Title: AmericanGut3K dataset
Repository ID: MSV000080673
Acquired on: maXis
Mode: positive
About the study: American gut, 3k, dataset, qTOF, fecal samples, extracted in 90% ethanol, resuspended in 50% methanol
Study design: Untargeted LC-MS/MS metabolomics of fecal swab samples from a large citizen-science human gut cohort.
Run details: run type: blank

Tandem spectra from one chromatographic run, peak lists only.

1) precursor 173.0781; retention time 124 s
mz,intensity
84.9587,152
113.9375,65
123.9985,110
125.9847,69
128.9855,121
130.0068,86
130.9625,103
132.0031,262
140.0597,131
143.0347,103
149.0141,62
149.9395,69
173.0809,999

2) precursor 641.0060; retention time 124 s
mz,intensity
167.9568,79
180.9725,90
244.9258,72
249.9308,76
251.9767,79
258.9363,101
270.9266,83
288.9319,112
311.9594,76
338.9722,76
369.9601,108
370.7705,69
373.9774,90
391.9760,123
396.7588,79
422.8445,94
422.9105,69
435.9770,65
442.6903,76
476.8717,90
479.9821,72
494.8192,108
502.9268,83
518.0123,289
519.0218,94
539.9750,79
540.0085,108
542.0202,79
571.3154,87
582.0312,108
593.9913,83
601.3948,151
601.9507,72
602.0237,703
603.0347,137
640.9967,999

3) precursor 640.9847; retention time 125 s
mz,intensity
107.9957,118
199.0272,128
204.9776,118
230.9939,95
236.9854,104
245.9274,109
252.9303,90
285.9481,109
305.7640,161
311.9281,99
318.9924,142
333.0154,114
336.2074,137
344.9129,185
347.6827,109
415.9716,185
417.0023,147
425.9371,104
432.3196,128
440.9672,99
442.8209,147
456.0032,142
457.0075,118
480.7989,99
498.9217,161
518.0122,223
562.0129,213
563.9726,166
591.8306,114
595.9583,90
599.7776,90
600.7045,104
602.0248,999
603.0196,237
605.0143,99
621.9983,109

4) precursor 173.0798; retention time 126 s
mz,intensity
84.9588,28
112.9552,34
117.1021,29
118.0145,32
125.9678,38
131.9284,26
132.0024,107
136.9336,25
143.9986,119
144.9645,47
149.9405,28
150.0163,98
151.0178,32
173.0781,999

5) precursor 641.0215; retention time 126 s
mz,intensity
119.9571,220
166.9548,131
185.0797,131
236.9184,214
252.9322,158
289.9449,138
292.0907,138
292.9534,158
312.9207,152
316.8550,165
351.9612,331
353.9708,227
354.9928,200
357.1849,158
373.9668,400
392.8210,179
393.9710,158
415.9719,193
441.0606,248
455.9661,124
462.7841,158
474.0133,158
480.7937,152
491.9995,131
522.7732,138
534.9233,131
538.0216,186
539.9880,186
542.0078,400
562.0147,158
569.9645,282
570.6473,165
582.0167,517
602.0291,999
603.0358,262
612.0312,220

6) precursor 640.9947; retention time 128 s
mz,intensity
127.9909,64
228.9772,54
253.9225,59
268.9448,56
291.9348,62
309.9535,54
322.9108,64
331.9537,81
332.9316,75
336.9485,72
347.9543,75
361.0100,70
371.0155,62
404.8639,102
418.9337,78
428.8381,75
433.9799,78
448.9610,59
452.9643,72
462.8512,70
463.0604,54
518.0027,62
519.9818,64
520.0452,81
538.0078,72
579.9355,75
582.0123,89
592.8523,81
600.8988,70
601.9530,54
602.0322,330
603.0236,56
611.1234,78
625.1413,56
637.9790,91
641.0042,999

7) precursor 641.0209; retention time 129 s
mz,intensity
207.9552,105
216.9170,96
224.9097,109
227.9284,118
228.2568,100
228.9706,113
229.9168,105
230.7514,87
245.9300,126
246.8421,96
251.9215,122
264.0327,161
291.9375,92
314.8057,100
328.9698,113
341.2340,157
385.1542,96
393.9697,105
394.9717,92
416.9785,96
456.0074,87
477.9733,122
518.0038,135
522.0156,100
537.8578,113
539.5153,96
542.0215,100
557.9423,105
574.9514,122
579.9384,122
582.0275,92
602.0161,999
603.0298,126
604.0062,92
631.5209,113

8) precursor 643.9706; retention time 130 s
mz,intensity
204.9789,140
212.9150,121
221.0415,112
226.9134,98
244.8903,159
248.9795,103
274.9323,140
300.3416,163
311.9411,131
330.9824,103
351.9619,322
358.7639,121
385.0147,117
386.9894,126
406.9761,135
413.9641,117
414.9268,140
453.9233,117
454.8314,126
488.7609,135
509.1618,121
518.0209,154
542.0136,112
543.7840,117
562.0117,107
580.7178,103
583.0160,112
593.6550,121
597.9473,159
602.0300,808
603.0441,126
628.6865,117
640.7650,135
641.0068,999
641.5083,808
642.0067,112

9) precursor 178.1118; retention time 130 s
mz,intensity
92.0557,207
119.0470,999
120.0491,178
135.0546,228
135.9271,157
135.9448,185
149.0428,185
150.0110,178
154.9355,243
159.0060,193
161.0905,128

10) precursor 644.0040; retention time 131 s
mz,intensity
191.9565,48
203.0680,46
212.9136,68
234.9240,69
256.9006,62
274.9338,43
293.8857,50
294.9330,41
309.9544,76
311.0393,59
332.6502,55
354.3365,71
384.9256,43
391.9720,41
415.9825,59
459.9733,43
472.9691,43
474.1069,37
488.7494,57
528.5372,41
540.9984,39
542.0094,53
546.7835,57
579.9380,53
580.8732,46
597.9630,39
599.7374,52
602.0248,231
623.1089,41
639.9604,92
640.9153,44
641.0162,336
641.4355,60
641.5020,114
642.0096,71
644.0117,999

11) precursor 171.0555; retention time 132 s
mz,intensity
74.9309,226
84.9584,999
111.0813,172
112.9531,183
125.0027,322
125.9815,441
130.0051,784
131.9314,236
132.0011,419
140.0320,322
146.9696,322
151.9641,290
153.9471,290
157.0640,301

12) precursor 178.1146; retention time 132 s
mz,intensity
91.0503,244
119.0478,999
128.9489,226
154.9397,351
155.9342,190
155.9758,155

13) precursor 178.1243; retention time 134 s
mz,intensity
77.0055,59
100.9432,61
117.0663,61
119.0479,299
120.0500,68
136.9340,78
140.9901,59
159.0051,45
165.0353,42
178.1231,999

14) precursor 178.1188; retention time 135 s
mz,intensity
84.9580,55
91.0544,45
96.9373,51
119.0502,159
134.9592,124
136.9285,53
151.0777,55
154.9356,39
158.9581,49
170.0975,67
178.1214,999

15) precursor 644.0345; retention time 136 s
mz,intensity
208.9596,127
212.9753,104
224.9235,96
229.0700,135
259.0217,131
268.9418,89
270.9336,162
312.9498,100
329.9543,104
337.1029,93
340.6533,96
353.8739,116
392.1742,96
413.9126,150
439.0146,150
464.4934,143
517.7921,93
517.9987,143
537.9902,89
540.0005,100
544.4529,89
553.9471,96
561.0656,116
561.9910,89
585.9611,166
601.0520,120
601.5267,108
602.0229,999
603.0408,112
621.5073,96
631.0096,100
640.8210,100
641.0079,803
641.5009,710
641.9029,100
642.4166,104

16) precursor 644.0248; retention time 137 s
mz,intensity
186.9606,91
187.0674,57
208.8458,59
221.9370,79
228.9066,57
229.9538,69
247.9424,74
266.9943,71
276.9805,54
277.0864,71
297.7543,62
307.9610,52
328.9916,59
330.9334,76
356.7664,54
392.9970,79
415.9773,111
435.5209,118
435.9615,71
455.9954,59
502.0492,64
518.0044,76
519.0046,84
532.0297,66
560.2982,62
582.0104,143
582.9869,91
601.9519,69
602.0223,517
603.0329,86
617.9597,69
619.9555,106
633.7594,71
641.0084,999
641.5048,288
642.2640,66

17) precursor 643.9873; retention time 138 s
mz,intensity
187.9438,118
221.1206,138
240.8735,87
250.9055,90
272.9521,87
300.9651,110
331.0093,106
331.1115,134
336.9449,122
375.0884,83
377.9868,110
417.1794,94
453.9897,87
468.8874,110
479.9872,98
518.0074,264
522.0085,94
531.0523,169
538.0313,118
550.7057,83
562.0079,130
562.9957,87
578.8568,90
582.0306,232
582.8106,110
583.5488,94
600.8902,110
602.0298,570
603.0154,153
633.5333,102
639.9746,114
640.8974,87
641.0046,999
641.2422,87
641.4993,283
641.9994,90

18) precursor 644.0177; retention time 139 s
mz,intensity
86.0971,24
183.9528,25
193.0830,30
204.9753,26
207.9569,29
212.9184,22
218.9076,32
226.9016,28
269.9183,30
271.8579,28
290.0084,34
296.9360,29
329.9593,22
341.9895,35
367.8415,27
374.0433,31
398.7048,33
413.8593,24
414.8679,29
430.9016,28
443.1651,32
453.9705,29
478.0025,34
517.9929,22
531.2853,26
538.0086,38
542.0200,32
553.5745,34
587.2465,24
602.0218,119
603.0208,40
613.9101,26
641.0031,388
641.5049,90
641.9988,27
644.0098,999

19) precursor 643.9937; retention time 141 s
mz,intensity
82.9443,70
83.0208,73
214.9190,55
247.9372,49
280.9737,81
285.9449,62
287.1098,78
309.9608,49
337.9880,86
370.6615,49
373.9702,91
437.0837,83
457.9867,75
458.9888,65
469.0146,125
483.8079,57
485.1823,65
518.0070,94
522.8737,125
540.0267,135
548.9952,52
562.0002,57
562.0554,65
577.9535,57
601.9561,52
602.0205,179
603.0234,86
617.1989,62
617.9607,52
621.9974,60
622.0833,70
622.3310,62
640.0107,52
641.0026,999
641.5064,447
641.9883,91

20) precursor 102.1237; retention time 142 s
mz,intensity
79.0172,999
84.9589,656
87.9965,599
88.0233,999

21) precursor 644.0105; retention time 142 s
mz,intensity
107.0494,25
166.9583,21
242.9302,20
294.0577,22
325.9629,25
334.9254,23
349.0114,23
351.1450,18
354.9458,31
371.9764,23
374.0251,23
396.9705,22
401.8143,22
431.1182,22
436.0441,19
469.4050,38
474.0093,32
477.9882,24
480.9992,23
516.9846,25
517.9995,38
541.9913,21
551.9727,21
562.0209,22
574.7755,27
583.9120,30
585.2721,19
602.0260,165
622.0184,40
622.0547,19
639.9628,28
641.0002,265
641.5086,72
642.0056,22
642.5099,29
644.0068,999

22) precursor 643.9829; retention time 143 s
mz,intensity
214.9123,158
219.0719,56
227.9253,59
247.9291,74
255.9784,62
311.9507,114
339.2266,59
360.8240,83
369.9745,99
373.9576,121
375.9552,59
383.3714,90
393.9600,59
397.9641,80
407.1067,62
453.9719,62
454.1124,105
497.9922,77
509.9512,62
539.3510,83
540.0180,74
542.0132,74
562.0023,207
567.1237,68
578.1873,68
582.0131,133
601.9650,87
602.0184,427
604.9301,71
637.9842,93
638.9845,102
639.9645,74
641.0036,999
641.5137,281
641.8802,62
642.0115,65

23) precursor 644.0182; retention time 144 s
mz,intensity
113.9426,22
239.9435,19
248.9773,28
315.0515,41
378.9958,30
383.9888,18
390.9046,25
394.8958,18
397.9557,25
418.0088,21
425.0030,26
455.9842,34
458.8024,27
518.0126,20
520.8316,19
521.7181,23
524.0707,19
542.0028,23
545.1111,28
553.0314,30
557.8915,35
565.2927,23
577.9360,22
582.0219,48
587.1176,22
587.1705,31
602.0205,101
604.0374,24
614.0056,19
622.0317,18
640.9529,22
641.0018,285
641.2154,50
641.4987,69
642.0140,43
644.0085,999

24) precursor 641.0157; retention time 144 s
mz,intensity
130.0526,250
166.0663,234
194.9649,172
202.1135,172
242.9315,219
246.9254,219
247.9318,180
247.9862,187
268.9209,219
270.1358,234
298.9854,164
329.1155,242
331.9521,203
343.1893,265
351.9639,390
352.9648,164
365.9737,250
379.8918,164
397.9796,211
450.9212,250
453.6881,250
453.9868,164
455.9053,281
461.9927,219
470.9227,180
480.0390,234
502.0007,234
518.0064,234
522.7227,226
526.9112,172
540.0207,187
547.1833,242
579.9507,187
593.9874,180
602.0133,999
608.2712,320

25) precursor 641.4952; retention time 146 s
mz,intensity
120.9797,220
165.0004,231
234.9826,220
270.9322,296
274.9357,340
288.9285,384
312.9366,198
322.2071,351
325.0448,307
345.0212,220
364.3943,461
372.9471,231
393.9720,329
395.1041,253
435.9930,275
438.9088,242
477.9917,242
480.8115,285
504.7787,263
508.0236,231
511.9437,263
517.9988,439
525.0528,242
542.0123,329
546.3901,275
546.9400,253
562.0060,307
578.2896,384
582.0147,834
592.0163,242
596.8889,242
602.0312,999
603.0172,769
614.0432,351
619.9665,242
641.5033,637

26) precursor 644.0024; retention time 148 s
mz,intensity
183.1524,35
191.9642,45
209.0262,59
256.9653,33
288.8657,35
290.9215,32
319.1870,65
322.8690,52
332.0489,41
366.7884,35
375.9563,35
396.7324,35
412.9839,39
425.0436,33
472.8256,54
499.9840,35
510.9674,37
518.0081,102
522.0099,100
537.9958,30
540.0026,33
564.0002,32
571.0034,52
582.0645,32
602.0273,121
603.0185,63
604.1247,39
617.9507,37
620.1847,32
623.1783,54
637.9808,65
641.0062,208
641.5132,208
641.9981,59
644.0112,999

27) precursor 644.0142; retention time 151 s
mz,intensity
109.1011,47
246.9251,96
248.9168,73
287.9401,43
289.9459,47
298.7443,45
300.9045,35
311.9099,47
316.9396,40
337.2130,35
350.0047,63
361.0688,30
368.8825,35
418.9108,53
427.1816,38
458.9848,71
466.0268,48
477.9996,45
518.0099,65
521.9967,35
540.0264,48
555.9426,33
562.0029,38
572.8423,57
581.9476,53
582.0119,68
584.0242,35
585.4964,43
602.0249,88
609.8520,40
639.9587,32
640.9583,40
640.9987,219
641.2782,37
641.4980,153
644.0117,999

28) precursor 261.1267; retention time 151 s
mz,intensity
107.0781,46
123.1130,69
161.1044,46
164.9752,56
199.1681,46
215.0431,54
245.0396,92
246.0302,54
251.0280,49
256.9395,46
261.1277,999

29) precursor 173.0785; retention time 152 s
mz,intensity
84.9584,48
102.9690,80
109.1044,50
125.9632,65
128.1093,70
131.9278,73
132.0034,75
137.9627,68
146.0336,68
149.9377,100
150.0149,133
154.9713,90
155.0919,60
155.1496,85
169.0556,90
173.0771,999

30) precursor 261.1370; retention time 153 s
mz,intensity
120.0482,666
164.9337,999
171.0799,571
190.1656,619
198.8998,571
198.9505,571
216.1517,547
220.0266,928
220.8456,452
235.8820,500

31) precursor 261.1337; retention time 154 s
mz,intensity
75.0424,540
107.0591,648
165.9733,540
167.0691,486
193.0835,567
208.1150,999
215.0195,702
217.1628,459
219.0974,540

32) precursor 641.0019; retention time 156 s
mz,intensity
186.9596,96
217.1175,87
270.9258,100
279.9853,129
291.0057,104
330.2655,154
342.8248,92
354.9591,108
395.9266,96
430.9289,100
439.9724,133
451.3761,129
452.7457,112
459.9818,96
469.0714,83
477.2365,87
482.9869,87
499.0572,175
523.0302,100
527.7109,87
539.0007,96
540.0110,100
562.0057,100
563.0193,108
581.7233,100
582.0140,125
598.9604,121
602.0178,716
602.3788,104
602.8333,121
603.0199,196
615.9032,104
619.9640,104
620.2854,87
639.1601,112
640.9988,999

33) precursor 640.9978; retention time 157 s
mz,intensity
83.0198,162
123.0410,225
230.9328,297
244.9707,171
248.9320,261
252.7992,180
287.9542,351
309.9534,207
329.9543,315
332.9241,189
368.9054,180
374.9308,180
375.8979,288
387.7276,180
393.9296,234
393.9626,198
404.9859,252
424.6508,198
474.0044,189
514.9619,216
518.0172,369
523.1586,189
525.9172,234
529.1116,171
535.9987,288
537.8393,180
559.9493,162
581.8052,207
581.9729,189
582.0118,414
585.9453,225
602.0187,999
603.0152,198
603.0547,207
637.9578,180
638.9471,216

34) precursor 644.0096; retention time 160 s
mz,intensity
210.9162,35
248.9743,35
251.0549,40
258.9792,64
272.9400,40
283.1516,50
286.9789,54
289.9500,42
291.1166,42
328.7707,40
331.9486,42
334.9561,46
335.0950,53
432.2221,43
455.9919,54
468.9657,42
508.0031,45
511.0587,50
517.0123,43
517.9965,35
535.9179,46
538.0168,69
581.0108,43
582.0211,51
585.2934,50
600.9299,70
602.0225,206
622.0166,37
622.7398,45
623.0228,37
639.9835,50
640.9610,70
641.0089,291
641.5121,94
641.9996,62
644.0096,999

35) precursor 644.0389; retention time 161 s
mz,intensity
129.1075,156
132.0069,131
141.0268,252
167.9346,126
211.1611,172
224.9690,151
246.9263,141
274.9335,161
275.0237,166
276.8688,121
284.9354,156
296.0724,121
296.9931,182
310.7973,161
312.9378,126
334.9123,141
339.8868,126
362.9185,161
370.8243,151
372.8363,141
411.9048,131
422.9520,121
464.7244,146
478.5136,141
497.9945,136
521.9938,187
540.0126,161
568.7894,126
602.0331,676
603.0238,121
604.9440,146
622.0530,126
624.8514,172
641.0060,999
641.5180,661
642.0032,272

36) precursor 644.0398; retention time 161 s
mz,intensity
203.1023,128
206.9288,223
228.9724,203
287.9459,162
291.9316,189
293.0818,176
295.0830,121
309.8554,162
325.9619,148
350.9475,121
353.0388,176
356.1244,176
376.9608,121
437.9847,115
455.9801,142
466.9000,108
515.1144,148
519.9928,162
521.9857,263
522.3513,121
534.0393,121
539.0135,148
540.4080,169
541.0010,162
542.9525,182
562.8758,169
573.2429,135
601.0384,115
602.0289,999
603.0095,142
611.0469,135
619.9593,155
622.0279,148
641.0120,871
641.2249,128
641.5005,162

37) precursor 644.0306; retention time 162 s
mz,intensity
162.9600,148
190.0096,159
191.0713,153
225.9264,114
228.9124,153
296.8026,136
303.1273,153
375.2403,182
393.0224,108
431.3086,165
460.9739,114
470.7698,114
472.9283,136
475.9450,125
489.2175,142
518.0187,182
519.0050,136
527.9748,108
528.8918,108
532.1613,272
539.0978,136
543.0063,131
564.4954,136
573.6847,136
583.0161,131
602.0364,346
603.0312,125
603.9429,114
604.0237,131
621.0429,142
621.9879,165
622.0347,182
640.8983,176
641.0074,999
641.4772,187
642.0016,199

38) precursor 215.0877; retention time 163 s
mz,intensity
117.0684,76
124.0857,79
127.0388,76
133.9305,67
135.1126,55
147.0387,102
155.1198,55
162.0789,85
197.1130,58
208.9664,99
209.0868,114
213.1813,117
215.0900,999

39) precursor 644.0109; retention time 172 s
mz,intensity
163.0228,47
164.9204,32
186.9606,43
188.9632,35
205.0890,49
208.9715,55
214.1325,35
221.0819,37
252.9462,34
264.8539,31
269.9405,56
280.8539,40
333.9824,37
442.7982,41
453.9760,41
455.9867,41
462.8923,35
489.2869,38
511.0277,44
518.0038,80
531.8427,34
540.9892,35
552.0482,59
557.0940,37
601.8580,49
601.9573,43
602.0213,257
619.9354,55
621.9979,35
622.0248,40
629.9683,46
630.9835,84
639.1234,56
641.0032,266
641.5044,128
644.0097,999

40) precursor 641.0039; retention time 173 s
mz,intensity
87.0444,100
157.0984,135
204.9814,140
207.9682,115
208.8775,90
248.9826,115
254.9272,115
287.9543,120
323.2274,85
330.0451,115
335.1154,130
341.1900,85
372.1940,90
375.9629,125
377.8394,110
411.0136,105
432.9988,110
440.7513,105
441.0683,90
468.9403,85
469.6917,85
481.2087,180
484.0919,120
542.8998,90
557.9985,105
568.9321,90
582.0049,100
584.7893,85
588.8029,105
599.9536,195
602.0269,220
602.9731,105
603.0239,150
619.9503,95
622.0389,215
641.0009,999
